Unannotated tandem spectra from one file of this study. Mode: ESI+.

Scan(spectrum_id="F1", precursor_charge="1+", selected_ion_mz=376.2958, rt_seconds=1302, ms2={140.000: 17, 197.102: 15, 214.262: 16, 228.231: 16, 229.150: 25, 244.134: 21, 261.306: 21, 276.293: 18, 285.148: 26, 286.221: 21, 288.311: 18, 296.022: 13, 314.324: 22, 331.193: 20, 341.262: 18, 345.297: 13, 354.761: 15, 357.245: 100, 358.241: 89, 359.254: 69, 364.223: 19, 366.413: 84})

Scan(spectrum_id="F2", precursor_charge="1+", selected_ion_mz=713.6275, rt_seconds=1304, ms2={210.209: 18, 372.231: 28, 373.289: 32, 429.132: 46, 527.205: 90, 528.241: 33, 535.231: 44, 552.474: 19, 553.233: 26, 558.324: 22, 585.272: 18, 594.200: 17, 595.274: 19, 657.513: 26, 670.187: 19, 671.393: 22, 679.240: 35, 684.359: 16, 696.315: 89, 697.337: 100, 698.377: 45, 706.177: 22})

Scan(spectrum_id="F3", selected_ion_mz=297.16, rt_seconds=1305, ms2={136.168: 17, 162.165: 26, 166.072: 7, 183.207: 11, 208.076: 28, 226.108: 25, 229.179: 8, 235.261: 8, 236.134: 7, 250.277: 12, 251.220: 23, 252.241: 17, 253.147: 10, 254.123: 8, 260.063: 15, 261.234: 22, 266.196: 14, 267.264: 8, 268.196: 9, 278.146: 72, 279.140: 100, 280.119: 36})

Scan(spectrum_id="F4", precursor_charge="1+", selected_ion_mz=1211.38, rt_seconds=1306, ms2={399.171: 23, 656.273: 22, 705.275: 22, 706.292: 35, 907.479: 28, 915.237: 35, 1054.876: 36, 1069.245: 22, 1076.182: 21, 1096.992: 22, 1104.524: 28, 1114.042: 43, 1132.346: 25, 1165.175: 31, 1167.723: 35, 1175.290: 34, 1179.082: 53, 1181.864: 29, 1191.800: 58, 1192.692: 100, 1195.338: 49, 1209.785: 40})

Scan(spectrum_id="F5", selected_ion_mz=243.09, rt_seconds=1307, ms2={129.093: 6, 152.171: 3, 153.175: 6, 175.138: 2, 176.093: 2, 196.126: 4, 197.172: 16, 198.179: 4, 199.245: 2, 209.143: 3, 212.191: 3, 213.213: 3, 215.136: 2, 224.104: 13, 225.203: 100, 226.159: 35})

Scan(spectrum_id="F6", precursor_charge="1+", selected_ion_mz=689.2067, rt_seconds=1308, ms2={347.199: 36, 348.194: 19, 349.273: 5, 365.207: 29, 366.222: 19, 367.188: 5, 467.276: 7, 468.355: 7, 509.278: 56, 510.274: 70, 511.282: 18, 527.294: 94, 528.286: 100, 529.257: 31, 569.211: 6, 570.318: 10, 629.257: 47, 630.279: 81, 631.286: 20, 671.382: 22, 672.281: 40, 673.264: 22})

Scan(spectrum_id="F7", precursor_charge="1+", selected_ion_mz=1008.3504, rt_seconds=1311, ms2={325.122: 96, 486.724: 86, 504.406: 27, 648.551: 32, 689.130: 27, 844.555: 22, 845.571: 22, 846.793: 38, 862.448: 28, 875.632: 25, 927.276: 22, 947.313: 22, 948.411: 23, 949.185: 21, 971.867: 32, 978.630: 43, 982.676: 32, 988.569: 62, 989.298: 83, 990.328: 100, 991.394: 80, 1006.837: 29})

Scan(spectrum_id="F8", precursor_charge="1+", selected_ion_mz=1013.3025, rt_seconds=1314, ms2={347.263: 7, 467.283: 4, 509.221: 30, 510.306: 6, 527.230: 23, 629.300: 9, 671.266: 44, 672.321: 12, 689.267: 61, 690.330: 12, 791.208: 9, 833.321: 48, 834.422: 16, 851.314: 100, 852.402: 37, 893.246: 12, 894.463: 4, 953.296: 98, 954.295: 35, 994.556: 4, 995.337: 10, 996.435: 6})

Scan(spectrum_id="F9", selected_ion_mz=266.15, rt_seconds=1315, ms2={136.150: 5, 144.164: 22, 148.170: 7, 150.166: 5, 166.140: 24, 205.124: 17, 206.093: 11, 207.137: 8, 219.256: 9, 220.923: 32, 222.111: 8, 223.138: 7, 224.189: 5, 229.178: 6, 230.174: 7, 235.243: 11, 236.258: 15, 237.240: 7, 243.222: 8, 247.220: 45, 248.195: 100, 249.156: 36})

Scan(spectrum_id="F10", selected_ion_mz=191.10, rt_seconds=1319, ms2={91.062: 2, 117.022: 3, 123.081: 15, 144.167: 59, 145.179: 10, 146.168: 4, 150.092: 50, 154.027: 3, 161.129: 3, 172.119: 42, 173.115: 100, 174.009: 28, 175.146: 2, 179.892: 3, 182.104: 8})

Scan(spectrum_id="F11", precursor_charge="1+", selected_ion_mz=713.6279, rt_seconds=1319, ms2={370.155: 11, 509.343: 11, 527.232: 35, 534.555: 11, 535.368: 20, 550.403: 13, 551.227: 13, 576.217: 10, 592.273: 20, 593.206: 13, 623.333: 18, 652.296: 16, 653.386: 17, 655.360: 11, 668.314: 29, 670.282: 11, 676.316: 14, 677.450: 11, 694.325: 100, 695.310: 69, 696.309: 21, 703.125: 23})

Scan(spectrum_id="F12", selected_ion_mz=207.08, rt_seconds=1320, ms2={122.130: 100, 123.158: 13, 146.903: 2, 161.964: 3, 183.166: 3, 188.200: 15, 189.107: 43, 190.233: 6})

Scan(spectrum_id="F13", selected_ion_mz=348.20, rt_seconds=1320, ms2={136.179: 13, 185.062: 89, 186.167: 12, 227.144: 13, 231.271: 9, 232.296: 21, 233.236: 9, 235.204: 12, 248.887: 17, 257.190: 11, 259.170: 11, 288.161: 9, 301.256: 10, 302.245: 13, 303.086: 13, 304.030: 16, 312.137: 11, 329.163: 92, 330.180: 100, 331.160: 30, 338.149: 9, 338.941: 15})

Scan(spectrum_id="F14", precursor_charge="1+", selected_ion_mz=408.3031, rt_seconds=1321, ms2={162.165: 18, 180.192: 100, 221.207: 26, 228.194: 17, 248.311: 10, 249.168: 20, 250.214: 59, 266.204: 48, 278.161: 8, 294.233: 29, 324.314: 9, 349.157: 10, 361.319: 8, 362.358: 38, 363.349: 13, 372.218: 14, 389.245: 60, 390.224: 60, 391.204: 36, 398.221: 13, 399.015: 16, 399.844: 11})

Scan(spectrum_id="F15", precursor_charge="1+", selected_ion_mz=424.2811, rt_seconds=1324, ms2={180.134: 26, 237.127: 100, 245.271: 18, 262.083: 7, 265.124: 26, 266.213: 36, 282.196: 13, 310.204: 17, 333.952: 9, 352.236: 7, 365.166: 63, 366.304: 16, 377.331: 11, 378.266: 14, 379.307: 8, 387.235: 8, 405.235: 41, 406.249: 54, 407.257: 26, 414.499: 27, 415.324: 7, 416.000: 10})

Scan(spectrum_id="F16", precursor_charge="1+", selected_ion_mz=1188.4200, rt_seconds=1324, ms2={762.576: 39, 774.150: 36, 860.260: 32, 879.586: 32, 883.974: 43, 923.023: 30, 935.296: 31, 951.906: 30, 1013.992: 36, 1016.865: 30, 1025.137: 53, 1037.551: 45, 1055.450: 41, 1088.074: 33, 1094.603: 31, 1109.293: 35, 1119.065: 36, 1143.238: 54, 1158.515: 52, 1168.892: 63, 1170.582: 100, 1186.308: 81})

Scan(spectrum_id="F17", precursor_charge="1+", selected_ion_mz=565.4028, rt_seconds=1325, ms2={223.222: 11, 384.086: 14, 401.422: 11, 403.309: 15, 418.270: 10, 424.264: 12, 435.342: 13, 445.182: 10, 450.357: 18, 502.409: 10, 504.306: 12, 505.149: 11, 520.316: 21, 521.419: 11, 528.186: 14, 529.397: 17, 542.228: 10, 546.321: 100, 547.272: 64, 548.401: 21, 555.578: 50, 556.561: 17})

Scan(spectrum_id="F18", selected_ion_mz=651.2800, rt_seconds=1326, ms2={308.081: 16, 488.321: 19, 489.299: 15, 505.391: 13, 522.333: 13, 531.366: 15, 535.299: 12, 561.140: 11, 590.649: 17, 592.026: 17, 596.468: 14, 606.266: 19, 607.318: 14, 614.280: 24, 615.422: 15, 631.371: 11, 632.348: 100, 633.274: 69, 634.255: 22, 640.755: 16, 641.477: 36, 642.512: 11})

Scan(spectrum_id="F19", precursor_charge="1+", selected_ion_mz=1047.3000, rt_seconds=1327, ms2={707.650: 12, 708.396: 9, 731.331: 8, 801.572: 8, 802.595: 13, 865.426: 10, 878.399: 11, 932.748: 9, 950.512: 11, 956.300: 8, 971.345: 10, 981.340: 24, 989.643: 10, 1003.326: 8, 1015.231: 17, 1018.422: 17, 1020.339: 17, 1023.509: 9, 1028.743: 100, 1029.583: 40, 1030.424: 9, 1037.477: 19})

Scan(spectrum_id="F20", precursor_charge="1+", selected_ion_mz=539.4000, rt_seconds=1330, ms2={197.112: 16, 376.286: 18, 391.420: 13, 408.244: 17, 418.502: 11, 419.365: 11, 423.377: 12, 424.252: 11, 425.285: 16, 440.131: 11, 448.255: 11, 449.456: 14, 479.246: 12, 481.283: 28, 494.522: 23, 503.256: 20, 504.433: 13, 520.194: 100, 521.238: 97, 522.310: 33, 529.203: 41, 530.182: 33})

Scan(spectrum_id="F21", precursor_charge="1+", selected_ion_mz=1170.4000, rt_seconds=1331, ms2={609.420: 26, 648.937: 17, 683.178: 26, 689.316: 22, 815.628: 27, 825.123: 18, 830.107: 27, 1006.461: 27, 1007.290: 32, 1018.565: 18, 1022.862: 29, 1068.402: 18, 1080.834: 39, 1082.508: 20, 1095.106: 22, 1124.285: 18, 1124.912: 20, 1129.463: 28, 1141.784: 45, 1151.205: 75, 1152.212: 100, 1155.336: 22})

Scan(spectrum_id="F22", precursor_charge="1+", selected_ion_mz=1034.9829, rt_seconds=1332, ms2={532.303: 18, 562.475: 15, 677.047: 11, 689.422: 23, 717.558: 11, 892.306: 25, 905.565: 13, 916.106: 13, 921.584: 11, 922.683: 14, 947.463: 17, 955.352: 13, 957.402: 17, 964.729: 14, 971.487: 13, 979.249: 18, 991.916: 41, 992.865: 19, 1017.686: 33, 1018.611: 100, 1019.480: 59, 1025.615: 17})

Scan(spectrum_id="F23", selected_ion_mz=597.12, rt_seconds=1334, ms2={310.225: 31, 344.086: 25, 353.263: 26, 417.250: 17, 425.443: 41, 426.237: 40, 434.342: 73, 435.323: 31, 477.303: 21, 483.102: 17, 506.477: 51, 515.408: 82, 516.246: 22, 528.276: 57, 550.050: 24, 552.323: 27, 553.205: 21, 560.233: 24, 578.307: 100, 579.297: 93, 580.357: 18, 587.343: 56})

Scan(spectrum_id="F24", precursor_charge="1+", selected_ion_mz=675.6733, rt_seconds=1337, ms2={467.173: 33, 491.185: 17, 512.327: 16, 525.216: 9, 527.263: 12, 528.314: 11, 543.386: 10, 555.316: 12, 586.577: 11, 603.341: 10, 612.349: 23, 614.428: 9, 616.058: 12, 629.364: 10, 630.385: 30, 631.311: 10, 638.470: 11, 652.739: 13, 656.194: 100, 657.269: 70, 658.165: 29, 665.539: 9})

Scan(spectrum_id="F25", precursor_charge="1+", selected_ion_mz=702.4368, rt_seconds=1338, ms2={527.149: 16, 539.271: 9, 540.294: 15, 569.218: 10, 571.278: 9, 572.178: 14, 573.377: 10, 601.380: 9, 609.420: 12, 640.440: 13, 641.365: 12, 642.223: 9, 643.294: 10, 644.333: 10, 657.327: 21, 658.456: 12, 666.315: 15, 679.061: 11, 683.260: 100, 684.322: 66, 685.399: 17, 692.005: 24})

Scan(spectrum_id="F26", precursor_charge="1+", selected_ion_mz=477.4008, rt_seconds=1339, ms2={278.203: 18, 305.270: 5, 314.258: 8, 315.216: 5, 316.204: 10, 329.276: 6, 330.222: 6, 347.330: 10, 361.282: 5, 365.124: 14, 369.342: 7, 387.288: 100, 405.209: 18, 417.072: 7, 431.277: 5, 432.297: 8, 433.338: 6, 440.354: 5, 458.242: 83, 459.268: 65, 460.245: 10, 468.440: 5})

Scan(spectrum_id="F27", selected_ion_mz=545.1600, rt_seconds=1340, ms2={365.180: 100, 366.267: 7, 372.427: 6, 382.327: 5, 397.482: 5, 413.307: 7, 415.263: 6, 424.810: 7, 439.219: 10, 482.248: 7, 484.416: 7, 485.287: 6, 500.459: 8, 508.284: 10, 509.240: 7, 510.259: 6, 526.276: 58, 527.333: 57, 528.242: 23, 535.037: 24, 536.044: 19, 537.183: 6})

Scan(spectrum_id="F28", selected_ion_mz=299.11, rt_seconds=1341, ms2={136.154: 31, 152.143: 8, 208.022: 41, 209.135: 29, 211.197: 55, 225.275: 23, 226.137: 48, 227.131: 9, 236.179: 8, 239.187: 10, 252.185: 14, 253.160: 17, 254.203: 14, 255.123: 11, 268.149: 10, 271.050: 94, 272.168: 8, 280.141: 52, 281.162: 100, 282.235: 19, 289.233: 14, 290.266: 20})

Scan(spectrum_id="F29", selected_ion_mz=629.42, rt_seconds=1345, ms2={305.301: 14, 466.279: 19, 467.227: 54, 507.994: 22, 509.229: 33, 513.253: 19, 516.432: 11, 527.360: 13, 566.457: 11, 568.267: 11, 569.268: 58, 570.425: 17, 583.415: 11, 584.334: 27, 585.333: 17, 592.301: 17, 598.314: 11, 610.282: 91, 611.307: 100, 612.292: 26, 619.200: 34, 620.033: 29})

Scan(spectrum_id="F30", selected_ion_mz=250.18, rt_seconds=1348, ms2={110.115: 22, 118.121: 21, 132.140: 7, 136.175: 11, 166.169: 37, 178.212: 19, 182.211: 10, 189.186: 11, 190.039: 9, 191.154: 7, 194.060: 6, 203.193: 11, 204.247: 18, 205.104: 15, 206.212: 16, 207.103: 8, 213.134: 9, 223.278: 47, 231.160: 57, 232.190: 100, 233.137: 12, 234.166: 40})

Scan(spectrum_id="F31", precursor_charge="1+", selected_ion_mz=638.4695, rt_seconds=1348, ms2={283.329: 9, 365.149: 20, 414.403: 9, 429.313: 9, 456.363: 9, 476.175: 8, 491.327: 8, 509.327: 10, 517.196: 8, 527.285: 41, 528.362: 14, 577.305: 9, 578.487: 9, 593.170: 10, 594.249: 14, 601.388: 11, 602.492: 10, 619.378: 86, 620.272: 100, 621.287: 21, 628.293: 10, 629.158: 13})

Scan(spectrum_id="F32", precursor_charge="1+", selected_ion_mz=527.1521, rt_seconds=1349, ms2={185.223: 5, 203.191: 4, 204.240: 3, 305.233: 4, 306.282: 5, 347.208: 53, 348.170: 87, 349.275: 23, 365.160: 57, 366.162: 100, 367.237: 23, 408.194: 8, 409.289: 3, 467.245: 12, 468.242: 84, 469.192: 21, 470.484: 3, 510.234: 53, 511.253: 26, 512.310: 7, 519.143: 10, 520.156: 7})

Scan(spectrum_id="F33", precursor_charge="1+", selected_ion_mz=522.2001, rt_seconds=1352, ms2={162.162: 13, 180.139: 70, 181.182: 51, 207.180: 12, 267.191: 11, 272.245: 23, 344.252: 12, 353.212: 100, 361.189: 15, 362.294: 13, 365.253: 18, 433.412: 13, 434.301: 31, 443.178: 28, 479.228: 12, 487.280: 12, 505.279: 95, 506.234: 51, 507.248: 13, 512.277: 12, 514.019: 31, 515.037: 30})

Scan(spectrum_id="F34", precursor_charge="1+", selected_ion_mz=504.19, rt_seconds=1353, ms2={162.171: 22, 180.154: 38, 306.164: 9, 324.221: 21, 342.170: 52, 365.081: 4, 369.204: 4, 373.281: 4, 414.211: 4, 415.288: 4, 443.294: 4, 444.195: 5, 450.388: 4, 459.355: 5, 467.412: 7, 468.351: 15, 485.330: 33, 486.250: 100, 487.375: 12, 492.263: 6, 494.029: 17, 494.901: 8})

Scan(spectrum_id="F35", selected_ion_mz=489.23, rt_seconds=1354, ms2={262.285: 10, 272.155: 13, 300.165: 27, 327.290: 12, 341.145: 9, 342.243: 13, 358.354: 12, 374.207: 11, 399.065: 16, 413.145: 21, 427.385: 9, 443.215: 10, 444.300: 17, 445.358: 13, 452.107: 12, 453.190: 22, 460.222: 11, 470.249: 73, 471.279: 100, 472.272: 32, 479.135: 33, 480.102: 37})

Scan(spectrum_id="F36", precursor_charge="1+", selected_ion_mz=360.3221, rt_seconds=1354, ms2={181.068: 9, 191.097: 9, 249.167: 9, 261.325: 8, 271.286: 9, 272.169: 100, 273.216: 12, 281.278: 65, 302.335: 8, 305.144: 10, 318.145: 10, 319.024: 10, 325.101: 9, 326.074: 14, 332.080: 19, 343.346: 55, 344.245: 68, 345.292: 16, 346.137: 10, 352.433: 36, 353.184: 54, 355.372: 10})

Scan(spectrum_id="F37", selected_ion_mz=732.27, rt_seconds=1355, ms2={407.266: 37, 509.113: 76, 527.365: 40, 568.439: 35, 569.260: 79, 570.277: 36, 586.388: 27, 612.221: 30, 613.370: 38, 631.496: 27, 642.183: 22, 671.187: 75, 672.242: 49, 673.177: 39, 686.131: 24, 688.469: 27, 696.354: 29, 711.295: 22, 713.310: 59, 714.450: 100, 715.452: 69, 723.198: 29})

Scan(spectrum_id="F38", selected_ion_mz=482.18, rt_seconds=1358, ms2={271.223: 9, 301.273: 7, 319.219: 64, 320.293: 20, 354.267: 7, 365.229: 7, 367.226: 7, 368.325: 9, 369.244: 9, 382.326: 8, 392.143: 9, 407.216: 9, 421.210: 16, 423.270: 8, 437.332: 20, 438.269: 19, 445.188: 10, 446.136: 9, 463.298: 100, 464.296: 63, 465.304: 14, 472.401: 46})

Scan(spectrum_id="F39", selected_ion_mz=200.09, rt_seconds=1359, ms2={81.096: 10, 111.151: 2, 119.160: 3, 136.038: 58, 137.089: 4, 147.185: 10, 154.153: 86, 155.142: 5, 156.190: 7, 158.202: 3, 159.123: 15, 164.199: 6, 165.089: 23, 172.088: 5, 181.152: 23, 182.149: 65, 183.189: 100, 191.106: 4, 191.929: 4})

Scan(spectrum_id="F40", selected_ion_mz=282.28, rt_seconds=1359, ms2={120.147: 4, 135.087: 6, 136.068: 44, 149.136: 6, 150.169: 15, 163.114: 6, 166.217: 5, 169.072: 6, 170.190: 6, 182.147: 9, 191.146: 9, 195.204: 4, 200.106: 13, 235.094: 11, 236.172: 8, 237.269: 9, 251.071: 7, 263.105: 18, 264.159: 38, 265.274: 100, 272.335: 41, 273.278: 12})

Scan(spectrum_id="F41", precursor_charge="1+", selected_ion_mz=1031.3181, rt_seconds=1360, ms2={527.208: 71, 528.207: 100, 705.503: 27, 708.615: 35, 787.400: 21, 851.527: 25, 869.472: 26, 870.298: 21, 910.937: 21, 915.302: 27, 964.365: 26, 972.385: 35, 973.001: 24, 982.224: 36, 988.644: 33, 992.360: 26, 1000.656: 42, 1003.833: 27, 1014.546: 85, 1015.468: 30, 1019.515: 31, 1023.115: 26})

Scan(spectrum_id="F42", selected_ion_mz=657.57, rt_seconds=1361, ms2={314.167: 28, 315.233: 100, 494.337: 13, 495.318: 12, 508.814: 13, 528.215: 14, 537.251: 13, 541.123: 13, 542.318: 15, 567.390: 12, 584.597: 12, 595.345: 14, 596.366: 12, 612.326: 16, 613.263: 16, 620.249: 16, 621.297: 12, 638.294: 82, 639.354: 86, 640.343: 35, 647.732: 36, 648.559: 13})

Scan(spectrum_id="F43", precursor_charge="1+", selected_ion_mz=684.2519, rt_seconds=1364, ms2={342.193: 11, 343.205: 27, 353.149: 33, 429.216: 31, 434.322: 71, 515.293: 44, 524.387: 26, 527.318: 55, 554.481: 14, 571.399: 12, 595.050: 13, 627.188: 15, 641.405: 20, 642.386: 18, 648.478: 14, 655.110: 12, 666.267: 23, 667.303: 100, 668.294: 78, 669.311: 25, 675.849: 25, 676.594: 16})

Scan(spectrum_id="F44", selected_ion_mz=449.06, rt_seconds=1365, ms2={180.057: 5, 223.120: 66, 269.120: 9, 288.297: 7, 318.202: 11, 330.196: 6, 335.396: 5, 336.357: 6, 358.220: 6, 381.104: 49, 402.984: 100, 404.295: 7, 405.360: 6, 412.249: 9, 413.387: 8, 430.198: 55, 431.270: 42, 432.205: 21, 433.219: 8, 439.067: 23, 440.033: 15, 441.049: 6})

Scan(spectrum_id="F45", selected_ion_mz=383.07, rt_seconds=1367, ms2={180.122: 11, 202.111: 100, 203.208: 55, 250.229: 16, 251.176: 8, 253.179: 7, 263.137: 7, 268.256: 9, 269.259: 10, 293.189: 9, 315.110: 13, 336.177: 14, 337.202: 14, 338.316: 13, 346.349: 8, 347.345: 8, 354.269: 8, 364.192: 67, 365.215: 63, 366.261: 26, 372.750: 19, 374.265: 12})

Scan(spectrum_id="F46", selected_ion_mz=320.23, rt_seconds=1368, ms2={140.136: 6, 188.232: 8, 204.207: 69, 205.134: 9, 206.170: 6, 221.223: 7, 229.147: 13, 230.152: 6, 260.251: 9, 261.196: 33, 273.179: 9, 274.246: 13, 275.219: 8, 283.071: 11, 284.206: 6, 297.930: 8, 301.250: 100, 302.203: 82, 303.224: 33, 304.193: 9, 310.285: 14, 310.958: 24})

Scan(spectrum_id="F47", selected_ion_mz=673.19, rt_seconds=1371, ms2={331.251: 14, 348.214: 26, 451.245: 13, 479.327: 11, 509.182: 36, 510.179: 74, 511.176: 33, 541.216: 13, 552.250: 11, 557.679: 15, 559.148: 18, 582.163: 13, 583.520: 16, 612.309: 16, 613.343: 11, 614.384: 14, 628.374: 16, 636.403: 16, 654.244: 100, 655.330: 68, 656.344: 19, 663.088: 29})

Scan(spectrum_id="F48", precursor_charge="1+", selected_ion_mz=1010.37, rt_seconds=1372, ms2={325.153: 100, 486.820: 88, 515.361: 17, 649.042: 18, 666.602: 16, 684.314: 14, 689.366: 18, 710.503: 19, 758.403: 16, 839.179: 20, 846.782: 13, 929.416: 16, 949.357: 16, 951.405: 17, 965.533: 17, 974.003: 17, 980.171: 16, 990.365: 67, 991.401: 77, 992.373: 34, 993.857: 15, 1000.241: 13})

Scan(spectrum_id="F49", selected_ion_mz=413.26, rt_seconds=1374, ms2={189.168: 12, 281.266: 8, 282.238: 15, 293.249: 8, 299.186: 17, 301.209: 100, 311.250: 8, 322.235: 18, 323.246: 12, 330.179: 22, 350.336: 13, 351.426: 8, 352.215: 12, 353.288: 28, 367.105: 11, 368.223: 13, 369.236: 9, 376.201: 9, 377.318: 12, 394.222: 65, 395.268: 88, 396.291: 20})

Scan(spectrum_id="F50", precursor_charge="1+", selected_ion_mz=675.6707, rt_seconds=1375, ms2={322.378: 6, 334.107: 7, 335.173: 10, 336.167: 8, 338.375: 100, 353.309: 6, 434.255: 9, 506.050: 9, 506.977: 6, 515.385: 14, 527.178: 7, 587.135: 9, 588.284: 6, 596.390: 14, 616.220: 7, 632.448: 7, 640.479: 6, 647.122: 6, 658.304: 34, 659.420: 34, 660.409: 17, 667.591: 11})

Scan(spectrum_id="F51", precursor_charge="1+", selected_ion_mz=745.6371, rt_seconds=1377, ms2={403.268: 22, 527.359: 23, 581.143: 13, 582.018: 13, 583.295: 20, 599.489: 11, 614.516: 14, 625.167: 19, 664.150: 11, 671.495: 12, 679.665: 13, 688.283: 16, 692.220: 13, 700.371: 13, 701.428: 13, 702.465: 11, 710.398: 18, 726.250: 37, 727.226: 45, 728.289: 100, 735.578: 15, 736.767: 19})

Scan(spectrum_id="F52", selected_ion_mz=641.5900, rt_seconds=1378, ms2={365.325: 16, 467.277: 54, 468.192: 16, 478.303: 13, 491.265: 22, 494.384: 18, 510.297: 12, 521.335: 17, 525.261: 24, 526.206: 20, 527.221: 23, 528.252: 17, 578.412: 24, 595.458: 15, 596.466: 39, 597.411: 22, 604.374: 13, 605.509: 18, 622.291: 83, 623.284: 100, 624.345: 31, 631.980: 33})

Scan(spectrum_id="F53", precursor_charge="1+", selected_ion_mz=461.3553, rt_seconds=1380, ms2={232.251: 12, 298.107: 38, 299.164: 12, 314.178: 11, 328.310: 10, 330.331: 10, 345.302: 11, 346.343: 9, 347.271: 12, 393.007: 12, 400.307: 16, 414.293: 9, 415.329: 12, 416.240: 23, 417.309: 14, 424.269: 12, 425.344: 16, 430.321: 11, 442.217: 100, 443.209: 68, 444.218: 22, 445.343: 12})

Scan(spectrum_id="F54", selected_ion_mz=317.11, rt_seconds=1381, ms2={129.106: 9, 130.174: 10, 147.168: 11, 158.191: 19, 180.131: 38, 181.195: 10, 196.129: 14, 203.182: 14, 226.127: 11, 227.111: 26, 254.204: 10, 255.259: 10, 270.227: 9, 271.249: 16, 272.249: 100, 273.266: 11, 274.258: 9, 279.968: 17, 281.177: 9, 298.239: 97, 299.213: 70, 300.230: 41})

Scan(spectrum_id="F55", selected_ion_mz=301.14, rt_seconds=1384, ms2={171.114: 9, 182.209: 9, 186.132: 20, 188.148: 9, 205.166: 25, 211.206: 9, 212.138: 8, 226.051: 9, 228.237: 8, 238.221: 8, 240.184: 8, 241.182: 9, 245.224: 20, 254.183: 11, 255.139: 11, 256.092: 16, 257.185: 7, 272.099: 11, 282.191: 47, 283.134: 100, 284.262: 43, 294.052: 9})

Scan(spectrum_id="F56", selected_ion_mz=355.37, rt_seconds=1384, ms2={191.161: 11, 192.210: 21, 211.248: 15, 241.200: 14, 254.910: 14, 257.295: 11, 264.082: 37, 264.931: 17, 267.034: 16, 273.304: 18, 295.082: 20, 308.243: 21, 309.137: 11, 310.354: 30, 311.201: 12, 312.221: 13, 333.123: 12, 336.143: 100, 337.248: 80, 338.245: 43, 346.084: 16, 346.763: 11})

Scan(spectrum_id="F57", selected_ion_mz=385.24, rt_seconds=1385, ms2={215.167: 8, 236.134: 38, 237.195: 10, 252.311: 15, 253.214: 13, 254.202: 62, 255.202: 17, 271.273: 9, 272.169: 15, 287.217: 21, 311.179: 10, 322.257: 13, 324.226: 13, 325.193: 10, 339.281: 13, 340.310: 13, 341.305: 10, 350.219: 8, 366.181: 74, 367.206: 100, 368.215: 25, 375.413: 27})

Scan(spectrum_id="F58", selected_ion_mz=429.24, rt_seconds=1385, ms2={249.182: 16, 266.260: 12, 267.194: 8, 296.244: 22, 297.188: 10, 339.348: 15, 340.345: 9, 360.289: 8, 368.237: 16, 369.171: 13, 382.335: 8, 383.204: 9, 384.147: 10, 385.265: 11, 392.285: 11, 393.288: 13, 410.215: 100, 411.206: 77, 412.217: 26, 419.180: 26, 420.057: 29, 420.812: 12})

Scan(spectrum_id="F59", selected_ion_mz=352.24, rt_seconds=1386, ms2={189.085: 5, 205.065: 6, 219.159: 9, 237.172: 64, 238.110: 100, 239.135: 15, 253.095: 7, 262.108: 6, 263.097: 7, 272.043: 10, 292.121: 8, 305.216: 9, 306.127: 10, 307.301: 9, 308.146: 7, 309.275: 6, 315.268: 7, 333.198: 31, 334.227: 40, 335.313: 35, 343.295: 9, 344.230: 5})

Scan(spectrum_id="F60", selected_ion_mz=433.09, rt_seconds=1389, ms2={147.167: 5, 207.066: 51, 267.025: 10, 270.180: 5, 272.159: 6, 301.225: 10, 319.308: 5, 326.958: 11, 344.205: 5, 353.179: 6, 365.106: 100, 387.125: 75, 388.326: 6, 389.296: 5, 396.170: 8, 397.222: 7, 414.316: 37, 415.289: 41, 416.186: 9, 423.092: 16, 423.813: 8, 424.507: 11})

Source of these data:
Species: Bacillus
Mass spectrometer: LTQ FT
Run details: material: bacterial colony; method: nanoDESI LTQ FT
Project: MS/MS networking guided analysis of molecule and gene cluster families - Figure 1
MassIVE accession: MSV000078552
